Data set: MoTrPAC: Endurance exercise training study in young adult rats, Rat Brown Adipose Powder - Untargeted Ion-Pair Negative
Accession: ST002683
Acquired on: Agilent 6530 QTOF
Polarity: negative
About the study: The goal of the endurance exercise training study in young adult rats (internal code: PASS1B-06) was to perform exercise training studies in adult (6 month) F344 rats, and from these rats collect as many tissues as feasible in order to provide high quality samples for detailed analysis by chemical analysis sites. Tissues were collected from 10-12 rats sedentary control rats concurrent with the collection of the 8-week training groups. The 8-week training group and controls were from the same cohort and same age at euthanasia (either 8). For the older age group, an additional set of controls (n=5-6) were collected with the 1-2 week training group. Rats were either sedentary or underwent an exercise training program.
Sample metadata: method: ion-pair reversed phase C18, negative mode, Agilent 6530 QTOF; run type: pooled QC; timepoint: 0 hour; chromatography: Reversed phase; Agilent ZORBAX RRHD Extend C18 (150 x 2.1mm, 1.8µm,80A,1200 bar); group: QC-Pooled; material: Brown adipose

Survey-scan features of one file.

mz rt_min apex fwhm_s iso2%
59.015 0.37 2.1e4 9 -
310.203 0.37 1.4e4 6 -
59.016 1.06 6.3e4 12 -
567.032 1.08 6.9e4 7 -
141.023 1.11 3.3e5 5 -
878.951 1.11 4.2e4 4 -
697.967 1.11 3.1e4 4 -
436.967 1.11 2.7e4 4 -
763.999 1.11 2.1e4 4 -
220.119 1.21 1.2e5 4 -
145.062 1.23 1.0e5 3 -
179.056 1.23 3.8e4 4 -
316.117 1.23 3.5e4 5 -
104.035 1.23 2.7e4 4 -
306.167 1.23 2.1e4 3 -
131.046 1.23 1.8e4 3 -
242.080 1.23 1.7e4 4 -
239.077 1.23 1.3e4 4 -
410.128 1.25 1.4e5 3 11
381.110 1.25 1.2e5 5 8
285.113 1.25 3.7e4 3 -
792.245 1.25 3.2e4 3 -
667.231 1.25 2.7e4 3 -
917.260 1.25 2.3e4 3 -
214.049 1.25 1.9e4 4 -
402.165 1.25 1.7e4 4 -
535.142 1.25 1.4e4 3 -
756.152 1.26 5.7e4 4 -
660.157 1.26 5.7e4 4 -
631.137 1.26 5.5e4 5 -
785.171 1.26 3.7e4 4 -
1035.201 1.26 2.9e4 3 -
506.123 1.26 2.6e4 4 -
839.121 1.26 1.5e4 4 -
964.135 1.26 1.5e4 4 -
589.092 1.26 1.4e4 4 -
662.155 1.26 1.4e4 4 -
758.150 1.26 1.3e4 4 -
499.051 1.28 2.0e5 4 20
874.095 1.28 1.6e5 4 38
